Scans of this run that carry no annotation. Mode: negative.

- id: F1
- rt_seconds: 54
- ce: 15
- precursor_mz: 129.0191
# m/z | Height
83.544 | 100.00

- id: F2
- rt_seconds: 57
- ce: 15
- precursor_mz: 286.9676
# m/z | Height
69.007 | 3.24
69.011 | 2.73
96.021 | 10.66
96.960 | 6.82
97.960 | 4.30
108.022 | 5.05
111.009 | 8.79
123.007 | 3.93
124.014 | 30.88
136.924 | 3.74
155.953 | 5.14
167.020 | 100.00
168.015 | 5.02
168.023 | 13.83
169.028 | 2.06
191.018 | 6.45
191.051 | 3.83
209.090 | 2.43
222.840 | 3.65
253.082 | 2.71

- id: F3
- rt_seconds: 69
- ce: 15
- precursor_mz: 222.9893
# m/z | Height
79.958 | 55.52
80.965 | 49.98
81.055 | 8.12
87.044 | 6.17
96.959 | 14.28
97.029 | 43.19
113.022 | 8.75
115.005 | 5.52
119.050 | 6.17
133.992 | 8.12
134.915 | 4.87
143.022 | 15.73
143.030 | 7.64
148.043 | 6.17
149.021 | 11.69
155.058 | 5.52
158.952 | 7.46
165.055 | 23.05
188.851 | 4.87
222.989 | 100.00

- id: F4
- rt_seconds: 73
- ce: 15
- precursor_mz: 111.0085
# m/z | Height
71.940 | 100.00

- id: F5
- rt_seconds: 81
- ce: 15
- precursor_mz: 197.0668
# m/z | Height
71.051 | 18.07
88.931 | 36.13
89.026 | 40.72
112.029 | 24.10
121.029 | 49.39
141.050 | 27.71
153.103 | 27.39
154.894 | 26.51
197.066 | 100.00

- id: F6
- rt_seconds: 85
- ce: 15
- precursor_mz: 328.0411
# m/z | Height
85.030 | 3.21
87.008 | 2.66
107.034 | 12.57
108.021 | 2.57
108.046 | 6.70
109.028 | 3.12
111.006 | 4.46
113.024 | 3.78
115.003 | 3.39
117.136 | 2.94
129.016 | 3.21
130.023 | 3.39
134.047 | 100.00
134.986 | 2.59
135.047 | 9.96
143.954 | 2.50
152.034 | 6.25
153.070 | 3.12
181.036 | 2.86
212.069 | 3.21
235.944 | 2.94
328.042 | 14.98

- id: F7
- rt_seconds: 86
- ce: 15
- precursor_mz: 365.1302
# m/z | Height
73.029 | 14.77
130.064 | 17.66
135.029 | 15.14
149.026 | 22.52
152.068 | 12.90
156.071 | 28.05
156.081 | 22.16
158.061 | 13.66
159.067 | 13.29
160.039 | 58.35
167.034 | 20.68
171.093 | 19.57
181.036 | 100.00
182.041 | 24.00
184.095 | 14.03
199.090 | 17.35
217.096 | 17.35
218.101 | 15.14
230.012 | 15.87
245.090 | 20.68
306.031 | 24.73
321.057 | 14.38

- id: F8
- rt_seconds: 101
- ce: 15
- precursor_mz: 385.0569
# m/z | Height
83.025 | 2.21
138.030 | 20.26
139.036 | 2.36
181.036 | 100.00
182.038 | 9.00

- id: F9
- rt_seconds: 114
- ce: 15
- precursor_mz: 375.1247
# m/z | Height
85.031 | 6.29
99.008 | 3.26
113.024 | 10.55
115.004 | 2.32
127.075 | 2.20
141.091 | 2.38
155.110 | 2.06
175.026 | 2.20
183.102 | 4.19
193.036 | 4.29
199.097 | 4.28
201.112 | 100.00
202.115 | 8.39

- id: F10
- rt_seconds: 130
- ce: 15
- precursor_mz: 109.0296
# m/z | Height
91.016 | 28.74
109.026 | 100.00
109.030 | 99.35

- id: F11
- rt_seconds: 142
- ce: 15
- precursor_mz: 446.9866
# m/z | Height
79.957 | 4.75
104.049 | 2.03
132.044 | 6.45
177.038 | 2.14
212.000 | 100.00
213.004 | 9.17
213.994 | 4.61
264.950 | 2.14
273.073 | 2.30

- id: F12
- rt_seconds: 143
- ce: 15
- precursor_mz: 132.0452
# m/z | Height
60.045 | 68.16
132.044 | 100.00

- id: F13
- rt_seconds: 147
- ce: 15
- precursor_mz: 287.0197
# m/z | Height
122.037 | 10.33
161.060 | 3.35
163.075 | 80.86
164.079 | 7.32
207.064 | 100.00
208.068 | 10.48
287.020 | 9.11

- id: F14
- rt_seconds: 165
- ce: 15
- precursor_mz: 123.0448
# m/z | Height
60.938 | 100.00

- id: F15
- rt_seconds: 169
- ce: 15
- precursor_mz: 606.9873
# m/z | Height
79.957 | 2.03
107.050 | 12.88
187.006 | 100.00
188.008 | 8.04
189.001 | 4.29
396.997 | 24.66
398.000 | 4.65

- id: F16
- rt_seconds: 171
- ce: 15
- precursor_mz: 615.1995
# m/z | Height
107.050 | 13.96
187.006 | 100.00
188.010 | 7.18
189.002 | 3.08

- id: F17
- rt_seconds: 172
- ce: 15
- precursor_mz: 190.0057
# m/z | Height
81.953 | 2.41
105.033 | 2.47
106.043 | 2.20
107.050 | 100.00
108.054 | 18.76
109.057 | 12.25

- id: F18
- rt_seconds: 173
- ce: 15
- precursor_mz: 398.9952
# m/z | Height
80.964 | 5.05
107.050 | 79.69
108.055 | 19.35
109.056 | 2.71
161.058 | 2.85
163.112 | 2.31
179.108 | 4.91
187.006 | 100.00
188.010 | 54.88
189.002 | 57.23
190.005 | 3.52

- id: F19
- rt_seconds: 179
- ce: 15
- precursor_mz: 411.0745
# m/z | Height
93.035 | 25.78
118.031 | 2.36
121.029 | 5.73
149.049 | 2.92
150.055 | 100.00
151.059 | 8.01
172.037 | 3.42
194.045 | 68.60
195.049 | 7.53
198.017 | 11.76
216.026 | 44.80
217.028 | 4.94

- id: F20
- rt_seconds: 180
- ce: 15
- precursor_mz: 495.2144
# m/z | Height
85.028 | 3.66
93.035 | 2.02
101.023 | 2.17
113.024 | 6.14
125.023 | 2.39
150.055 | 4.99
170.085 | 2.36
187.008 | 7.51
193.035 | 2.07
194.043 | 2.97
216.026 | 2.02
266.086 | 2.11
275.195 | 4.13
277.215 | 3.38
319.188 | 43.68
320.191 | 8.47
321.203 | 100.00
322.210 | 16.82
329.732 | 2.91
428.189 | 2.40
495.215 | 8.55

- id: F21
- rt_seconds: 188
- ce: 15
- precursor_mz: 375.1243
# m/z | Height
109.066 | 5.86
113.025 | 16.38
117.020 | 7.49
123.057 | 5.71
124.007 | 6.54
137.097 | 42.85
155.103 | 10.36
155.107 | 28.91
175.023 | 10.07
181.064 | 8.26
181.087 | 8.42
199.096 | 100.00
200.036 | 7.51
200.101 | 10.37
201.115 | 8.81
203.036 | 7.36
207.063 | 12.48
211.073 | 6.61
229.132 | 7.81
301.178 | 5.86
321.167 | 8.26
333.045 | 7.51

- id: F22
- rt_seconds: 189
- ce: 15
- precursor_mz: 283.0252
# m/z | Height
123.008 | 2.52
145.029 | 2.05
159.044 | 10.83
160.052 | 36.77
161.057 | 6.67
161.064 | 2.05
162.064 | 2.71
173.024 | 4.85
185.059 | 2.22
187.076 | 3.26
188.047 | 43.82
189.049 | 8.12
202.065 | 2.89
203.070 | 100.00
204.074 | 9.25
205.049 | 5.52
283.023 | 2.45

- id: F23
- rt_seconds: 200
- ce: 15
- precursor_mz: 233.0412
# m/z | Height
88.040 | 8.12
107.049 | 10.39
117.032 | 16.88
121.066 | 9.74
123.044 | 12.99
135.009 | 10.39
138.985 | 7.79
139.990 | 36.77
139.995 | 27.51
143.049 | 12.99
144.044 | 11.69
152.060 | 7.79
153.053 | 11.04
155.016 | 24.35
161.022 | 100.00
163.075 | 18.51
164.074 | 8.76
187.039 | 14.28
188.984 | 11.69
194.083 | 41.89
207.031 | 10.06
207.068 | 16.55

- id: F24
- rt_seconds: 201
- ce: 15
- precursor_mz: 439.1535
# m/z | Height
85.029 | 7.97
95.014 | 4.03
113.025 | 7.32
122.037 | 8.45
136.051 | 3.35
137.061 | 5.79
138.068 | 12.01
148.053 | 3.25
151.076 | 4.40
152.085 | 7.81
153.091 | 100.00
154.095 | 12.51
163.076 | 4.98
201.127 | 11.38
203.106 | 7.04
204.115 | 24.82
205.117 | 3.77
219.137 | 38.70
220.141 | 6.41
263.125 | 5.98
265.143 | 3.06
439.154 | 7.04

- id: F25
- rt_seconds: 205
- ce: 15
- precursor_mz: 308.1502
# m/z | Height
116.043 | 3.76
128.032 | 3.52
143.072 | 4.00
155.073 | 3.88
159.043 | 6.19
163.074 | 3.40
170.036 | 4.13
179.038 | 5.10
181.029 | 8.00
186.072 | 5.10
191.054 | 3.64
198.160 | 3.40
213.143 | 8.13
227.070 | 3.40
229.085 | 5.58
230.079 | 6.92
237.109 | 3.64
259.061 | 8.37
266.090 | 4.37
290.088 | 4.73
293.135 | 5.58
308.150 | 100.00

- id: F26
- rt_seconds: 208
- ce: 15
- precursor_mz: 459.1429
# m/z | Height
85.030 | 4.22
99.008 | 3.65
103.003 | 3.08
113.023 | 11.05
123.083 | 2.73
145.052 | 5.30
145.063 | 4.87
151.111 | 5.58
177.094 | 3.31
195.136 | 4.10
239.127 | 100.00
240.130 | 16.02
241.132 | 3.65
245.046 | 3.13
283.115 | 68.46
284.121 | 10.31
333.045 | 3.70
335.089 | 3.65
344.066 | 3.98
344.078 | 2.92
345.074 | 3.82
349.084 | 8.83

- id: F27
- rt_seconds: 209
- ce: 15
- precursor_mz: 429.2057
# m/z | Height
85.029 | 28.20
92.022 | 6.12
113.024 | 15.25
114.025 | 4.44
115.001 | 4.20
122.035 | 3.96
151.040 | 4.56
151.076 | 11.53
151.110 | 5.04
159.031 | 4.44
161.133 | 3.96
185.117 | 6.00
193.034 | 5.64
253.014 | 7.56
253.143 | 15.12
255.158 | 12.73
256.160 | 5.40
349.086 | 21.63
350.039 | 4.80
350.168 | 4.32
384.471 | 4.44
429.205 | 100.00

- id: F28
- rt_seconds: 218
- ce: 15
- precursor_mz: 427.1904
# m/z | Height
85.028 | 11.69
89.023 | 4.76
113.024 | 4.84
133.014 | 5.00
139.038 | 4.24
149.102 | 4.46
163.076 | 6.69
168.026 | 4.02
179.135 | 4.24
183.101 | 4.09
185.119 | 4.46
199.040 | 4.91
223.100 | 3.80
251.163 | 4.24
255.158 | 9.20
349.084 | 7.52
349.200 | 5.07
351.212 | 23.45
352.216 | 9.16
381.171 | 4.00
381.221 | 11.46
427.191 | 100.00

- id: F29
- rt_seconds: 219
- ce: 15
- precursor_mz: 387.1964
# m/z | Height
85.030 | 4.72
113.024 | 3.08
129.091 | 2.82
177.092 | 2.52
188.041 | 3.85
211.988 | 4.52
213.059 | 2.67
228.092 | 2.67
241.088 | 3.00
267.062 | 3.29
269.085 | 5.02
284.102 | 2.62
292.150 | 2.53
302.022 | 3.08
311.087 | 2.62
321.154 | 3.75
323.087 | 2.85
327.180 | 3.49
341.098 | 2.82
345.147 | 3.92
369.187 | 3.23
387.198 | 100.00

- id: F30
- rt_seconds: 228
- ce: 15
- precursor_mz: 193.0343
# m/z | Height
63.084 | 44.19
93.037 | 86.04
115.002 | 48.14
131.051 | 33.98
131.055 | 48.10
149.060 | 34.89
149.094 | 51.17
149.998 | 37.21
150.055 | 72.07
150.091 | 65.14
159.866 | 39.53
164.007 | 44.19
164.047 | 100.00

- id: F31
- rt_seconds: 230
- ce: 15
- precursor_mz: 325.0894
# m/z | Height
71.012 | 8.14
99.008 | 5.52
116.007 | 9.27
119.084 | 5.52
125.062 | 7.06
131.033 | 6.40
132.894 | 7.73
134.038 | 100.00
135.040 | 12.72
140.111 | 10.16
149.061 | 30.47
150.067 | 12.59
164.047 | 11.04
211.064 | 8.39
221.048 | 7.51
231.983 | 6.84
239.871 | 5.96
242.100 | 5.74
245.079 | 11.26
271.189 | 7.06
280.188 | 7.06
317.358 | 6.62

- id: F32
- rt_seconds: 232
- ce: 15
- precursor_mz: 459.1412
# m/z | Height
59.015 | 3.37
72.992 | 2.34
85.030 | 8.40
89.024 | 2.73
99.006 | 2.67
113.024 | 7.39
113.061 | 2.02
115.003 | 2.44
131.033 | 4.29
137.096 | 3.49
193.034 | 9.31
239.126 | 100.00
240.130 | 20.51
265.105 | 2.84
283.114 | 65.92
284.117 | 10.99
459.136 | 5.94

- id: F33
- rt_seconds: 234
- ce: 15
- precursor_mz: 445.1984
# m/z | Height
69.035 | 3.49
86.061 | 7.86
87.007 | 4.48
96.963 | 2.64
113.024 | 6.99
119.051 | 8.36
151.002 | 17.08
172.115 | 5.53
201.053 | 3.29
214.055 | 2.78
217.013 | 4.33
242.154 | 3.34
259.180 | 100.00
260.181 | 29.59
269.043 | 13.70
269.172 | 12.25
270.048 | 2.99
271.059 | 36.84
271.094 | 7.32
271.185 | 3.83
284.030 | 2.64
295.158 | 3.63

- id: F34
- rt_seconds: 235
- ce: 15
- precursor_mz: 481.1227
# m/z | Height
85.031 | 10.39
95.014 | 11.36
113.024 | 10.09
143.106 | 19.38
144.111 | 5.74
145.025 | 9.19
147.043 | 6.12
152.006 | 6.00
165.053 | 16.88
184.950 | 6.89
190.054 | 5.74
200.182 | 9.57
203.066 | 6.50
232.021 | 5.62
243.099 | 9.72
261.107 | 12.25
262.111 | 6.51
304.087 | 12.76
305.097 | 100.00
306.099 | 5.87
395.205 | 6.38
403.134 | 8.29

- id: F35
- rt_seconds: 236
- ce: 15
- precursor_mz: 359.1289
# m/z | Height
85.030 | 5.55
111.081 | 3.49
113.024 | 8.28
137.097 | 4.01
155.106 | 2.20
183.101 | 100.00
184.105 | 13.49
185.117 | 5.69
187.133 | 4.23

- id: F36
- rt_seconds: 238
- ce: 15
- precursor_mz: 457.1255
# m/z | Height
71.013 | 3.95
84.022 | 3.85
85.029 | 38.60
95.013 | 4.91
101.024 | 4.29
103.005 | 4.05
113.024 | 64.11
123.080 | 5.42
131.035 | 3.77
133.012 | 3.95
157.012 | 4.10
175.024 | 7.70
183.099 | 3.90
193.038 | 3.48
221.121 | 4.15
237.111 | 41.06
238.114 | 6.98
239.126 | 100.00
240.131 | 15.34
281.097 | 19.23
283.114 | 41.65
284.116 | 9.11

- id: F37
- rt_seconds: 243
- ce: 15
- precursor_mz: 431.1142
# m/z | Height
80.058 | 18.48
85.029 | 100.00
135.118 | 20.85
144.942 | 18.48
157.085 | 16.59
187.131 | 15.64
193.034 | 17.54
209.152 | 16.11
214.002 | 19.43
240.034 | 15.64
254.053 | 22.28
255.157 | 26.56
255.163 | 35.06
256.163 | 29.39
257.079 | 32.23
257.169 | 15.16
259.217 | 19.43
270.174 | 21.80
343.081 | 18.01
351.137 | 16.59
363.013 | 31.27
387.114 | 23.22

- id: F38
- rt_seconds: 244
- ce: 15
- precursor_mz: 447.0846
# m/z | Height
65.003 | 4.52
83.014 | 3.89
85.029 | 7.78
95.013 | 5.98
107.014 | 16.10
113.024 | 10.70
117.020 | 5.69
119.050 | 32.47
120.054 | 4.78
125.023 | 2.75
151.003 | 50.54
152.006 | 3.08
165.019 | 5.60
175.023 | 4.30
177.017 | 9.05
271.058 | 100.00
272.062 | 23.71
273.062 | 3.69
385.088 | 4.25
401.170 | 3.05
429.079 | 2.96
447.086 | 18.01

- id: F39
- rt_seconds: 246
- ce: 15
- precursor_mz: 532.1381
# m/z | Height
135.045 | 4.82
151.002 | 2.84
191.070 | 4.92
225.009 | 3.30
254.979 | 2.05
271.058 | 2.28
276.157 | 79.74
277.159 | 19.82
356.112 | 100.00
357.114 | 13.26
357.122 | 3.07
358.108 | 5.22
452.175 | 2.17
452.187 | 14.84
453.193 | 2.16
485.040 | 2.08
532.134 | 10.16
532.143 | 4.26

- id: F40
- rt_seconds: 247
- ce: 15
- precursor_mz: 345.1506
# m/z | Height
83.013 | 5.23
96.962 | 4.84
112.016 | 3.40
113.024 | 7.71
134.005 | 4.18
137.026 | 3.79
139.036 | 4.97
142.967 | 4.31
146.036 | 4.05
147.034 | 5.10
153.091 | 3.66
167.110 | 4.18
171.083 | 4.18
181.084 | 6.41
201.044 | 4.18
209.079 | 29.17
220.141 | 3.79
235.135 | 7.06
249.106 | 3.79
259.833 | 5.49
327.143 | 9.55
345.150 | 100.00

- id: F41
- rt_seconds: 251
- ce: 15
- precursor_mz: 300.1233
# m/z | Height
80.964 | 58.79
99.043 | 91.06
122.029 | 48.22
125.062 | 76.81
143.086 | 100.00
149.050 | 69.43
150.032 | 53.56
151.076 | 62.50
168.898 | 46.44
169.086 | 80.37
174.065 | 55.37
197.118 | 53.56
202.065 | 69.63
206.096 | 76.81
217.035 | 37.50
217.084 | 96.44
218.093 | 41.06
219.069 | 57.13
225.184 | 46.44
255.083 | 87.50
259.188 | 89.31
300.119 | 51.81

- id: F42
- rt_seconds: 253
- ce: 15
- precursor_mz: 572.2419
# m/z | Height
96.960 | 11.66
98.956 | 0.70
209.077 | 0.76
360.843 | 0.57
383.146 | 0.95
389.029 | 0.65
525.222 | 2.12
526.846 | 0.50
572.242 | 100.00

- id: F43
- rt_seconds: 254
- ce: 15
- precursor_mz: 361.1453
# m/z | Height
75.012 | 7.37
85.029 | 10.17
99.080 | 18.79
108.022 | 7.37
113.022 | 17.69
113.041 | 5.08
116.047 | 5.97
117.018 | 12.84
139.113 | 18.30
140.117 | 15.76
159.049 | 10.68
185.117 | 100.00
186.119 | 14.99
187.038 | 7.88
187.140 | 5.52
188.071 | 5.08
209.076 | 11.69
221.156 | 4.19
227.037 | 4.19
284.087 | 5.47
348.969 | 4.07
361.146 | 4.46

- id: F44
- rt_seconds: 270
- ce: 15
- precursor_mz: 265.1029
# m/z | Height
84.045 | 6.69
99.057 | 2.20
101.072 | 10.69
109.041 | 34.79
123.082 | 3.79
127.051 | 83.74
128.035 | 24.66
140.108 | 45.78
145.062 | 94.34
166.123 | 3.52
189.137 | 2.04
207.149 | 100.00
225.159 | 10.12
251.137 | 7.40

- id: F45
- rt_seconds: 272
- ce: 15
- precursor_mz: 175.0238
# m/z | Height
79.896 | 49.17
85.937 | 35.01
86.976 | 35.01
159.891 | 100.00

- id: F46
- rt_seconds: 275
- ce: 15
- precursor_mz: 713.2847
# m/z | Height
113.024 | 3.29
345.151 | 100.00
346.154 | 14.92
347.156 | 2.21
713.285 | 83.30

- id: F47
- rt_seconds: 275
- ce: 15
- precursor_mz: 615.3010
# m/z | Height
113.024 | 2.19
127.051 | 3.23
145.062 | 5.74
207.149 | 3.31
251.138 | 2.63
269.148 | 32.57
270.150 | 3.45
345.150 | 100.00
346.154 | 17.25
347.155 | 3.64

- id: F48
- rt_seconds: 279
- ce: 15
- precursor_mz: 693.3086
# m/z | Height
71.014 | 44.63
221.115 | 26.42
249.108 | 38.26
263.100 | 35.52
267.119 | 44.19
291.157 | 31.52
303.110 | 30.05
345.149 | 100.00
347.114 | 26.42
362.051 | 21.86
385.162 | 48.27
385.185 | 20.95
394.841 | 30.05
407.105 | 72.85
427.158 | 28.44
447.260 | 21.86
471.080 | 34.62
482.416 | 20.95
491.155 | 32.79
531.183 | 30.05
619.362 | 21.86
674.042 | 24.58

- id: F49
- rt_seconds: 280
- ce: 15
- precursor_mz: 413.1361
# m/z | Height
85.029 | 11.15
113.024 | 12.77
116.053 | 4.86
125.168 | 3.45
171.946 | 3.45
174.123 | 3.04
190.019 | 4.66
191.109 | 6.18
219.127 | 4.26
229.063 | 3.45
238.144 | 3.04
239.130 | 3.65
255.135 | 6.08
270.849 | 4.16
287.131 | 4.66
345.129 | 4.73
345.151 | 100.00
346.152 | 13.56
346.160 | 7.58
347.169 | 3.04
372.149 | 4.56
395.203 | 3.04

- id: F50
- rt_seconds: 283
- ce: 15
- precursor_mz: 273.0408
# m/z | Height
77.040 | 2.17
107.049 | 4.04
120.062 | 3.02
130.100 | 2.29
135.045 | 50.88
141.822 | 2.22
147.043 | 3.56
148.053 | 3.47
150.037 | 3.13
163.039 | 100.00
164.042 | 7.78
177.130 | 3.07
178.063 | 27.29
192.847 | 2.05
193.087 | 17.40
195.048 | 6.99
211.131 | 2.95
228.008 | 5.26
233.114 | 2.11
241.110 | 3.74
273.043 | 2.35

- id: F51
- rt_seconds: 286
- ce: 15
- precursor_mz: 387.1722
# m/z | Height
166.027 | 3.10
167.034 | 2.31
180.042 | 6.10
235.096 | 4.06
273.185 | 4.22
275.199 | 4.68
319.188 | 100.00
320.191 | 22.85
321.194 | 2.36
387.173 | 11.43

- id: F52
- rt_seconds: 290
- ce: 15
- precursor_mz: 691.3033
# m/z | Height
345.151 | 100.00
346.154 | 15.14
347.156 | 2.16

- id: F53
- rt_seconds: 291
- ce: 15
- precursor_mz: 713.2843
# m/z | Height
113.024 | 3.36
345.151 | 100.00
346.154 | 14.50
347.157 | 2.27
713.285 | 90.23

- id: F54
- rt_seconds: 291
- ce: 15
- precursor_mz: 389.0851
# m/z | Height
79.957 | 7.97
137.024 | 7.07
152.011 | 8.50
163.039 | 6.42
166.027 | 10.69
167.034 | 22.47
180.042 | 41.67
181.048 | 8.70
218.092 | 11.19
220.071 | 6.63
233.080 | 20.87
233.117 | 8.59
235.096 | 49.68
236.099 | 10.06
248.103 | 16.77
250.119 | 18.49
263.125 | 11.36
265.140 | 6.63
292.093 | 7.54
307.116 | 23.12
345.150 | 7.62
389.086 | 100.00

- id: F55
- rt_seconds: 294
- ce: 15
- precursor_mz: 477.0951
# m/z | Height
85.030 | 3.97
107.013 | 2.57
113.024 | 7.64
125.024 | 2.20
136.015 | 4.93
151.003 | 5.08
164.010 | 10.68
174.030 | 6.20
199.039 | 3.97
201.018 | 6.38
215.034 | 3.61
240.039 | 2.13
242.055 | 10.11
257.078 | 3.76
258.051 | 2.16
285.036 | 2.42
286.045 | 8.65
287.049 | 2.52
301.068 | 100.00
302.071 | 14.70
345.151 | 8.63
477.094 | 5.71

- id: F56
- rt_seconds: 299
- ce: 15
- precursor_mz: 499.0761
# m/z | Height
113.027 | 18.10
133.014 | 16.46
135.045 | 16.43
154.051 | 12.76
170.950 | 15.22
174.031 | 14.40
179.023 | 16.46
197.096 | 15.22
202.021 | 18.93
219.755 | 13.17
220.015 | 16.46
230.957 | 16.39
240.976 | 13.17
241.046 | 16.05
301.066 | 100.00
302.068 | 17.70
308.027 | 16.87
323.049 | 62.94
325.140 | 13.57
346.162 | 13.17
349.108 | 13.99
499.082 | 81.88

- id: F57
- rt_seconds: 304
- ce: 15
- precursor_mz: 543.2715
# m/z | Height
113.024 | 2.18
169.071 | 0.96
175.025 | 0.89
213.014 | 0.98
219.102 | 1.01
275.199 | 0.94
277.214 | 1.40
294.982 | 0.89
299.167 | 1.17
321.229 | 1.01
323.087 | 0.87
324.062 | 1.29
328.203 | 0.87
369.171 | 0.84
383.103 | 0.87
422.952 | 0.84
447.239 | 1.47
475.226 | 1.29
501.085 | 1.61
502.153 | 0.91
525.261 | 0.89
543.270 | 100.00

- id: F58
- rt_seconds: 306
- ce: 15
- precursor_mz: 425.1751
# m/z | Height
136.051 | 2.58
136.054 | 2.41
149.060 | 21.95
150.069 | 3.41
151.074 | 4.53
204.114 | 5.75
205.121 | 2.08
218.129 | 12.48
219.137 | 100.00
220.140 | 14.87
259.181 | 2.26
262.119 | 2.05
263.126 | 34.11
264.130 | 8.18
425.175 | 21.41

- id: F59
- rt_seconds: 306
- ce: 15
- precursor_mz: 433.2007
# m/z | Height
71.012 | 2.62
85.029 | 6.94
86.092 | 2.86
95.015 | 2.18
99.009 | 3.35
113.023 | 3.68
152.114 | 2.13
169.123 | 8.83
197.155 | 3.01
257.172 | 100.00
258.176 | 22.72
433.201 | 9.31

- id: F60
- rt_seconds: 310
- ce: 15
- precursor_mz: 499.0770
# m/z | Height
107.014 | 3.56
125.024 | 3.96
136.018 | 3.96
151.003 | 24.39
152.007 | 3.05
174.032 | 2.70
199.039 | 4.29
200.043 | 3.13
201.017 | 3.04
223.000 | 3.09
242.054 | 5.87
257.079 | 2.77
265.009 | 2.66
285.038 | 8.83
286.046 | 8.37
301.069 | 54.49
302.071 | 10.05
308.027 | 37.55
309.028 | 5.18
323.050 | 100.00
324.054 | 15.45
499.077 | 39.97

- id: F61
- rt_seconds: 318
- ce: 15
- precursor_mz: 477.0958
# m/z | Height
85.030 | 6.06
95.014 | 3.74
113.024 | 11.63
134.037 | 4.43
136.017 | 3.79
151.002 | 7.65
164.012 | 8.48
174.032 | 5.42
199.039 | 12.56
200.046 | 6.37
201.019 | 15.00
215.034 | 3.05
233.079 | 2.94
241.048 | 3.20
242.056 | 13.48
257.079 | 8.98
258.051 | 3.63
286.046 | 9.53
301.069 | 100.00
302.072 | 22.88
303.074 | 5.13
477.096 | 37.38

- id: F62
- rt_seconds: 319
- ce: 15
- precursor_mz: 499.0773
# m/z | Height
83.014 | 3.73
95.013 | 4.39
133.015 | 5.13
151.002 | 8.28
154.053 | 3.23
192.981 | 3.23
197.062 | 5.32
199.066 | 4.97
215.014 | 4.06
240.739 | 4.47
265.004 | 4.06
265.011 | 5.97
285.036 | 12.41
301.069 | 64.40
302.062 | 4.08
302.072 | 6.77
308.028 | 30.49
323.050 | 100.00
324.056 | 9.60
327.127 | 3.23
387.061 | 4.80
499.076 | 30.71

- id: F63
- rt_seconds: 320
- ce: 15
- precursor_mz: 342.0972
# m/z | Height
122.037 | 6.15
135.045 | 14.14
262.143 | 100.00
263.146 | 18.30
342.098 | 25.51

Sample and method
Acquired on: Waters SYNAPT G2-S
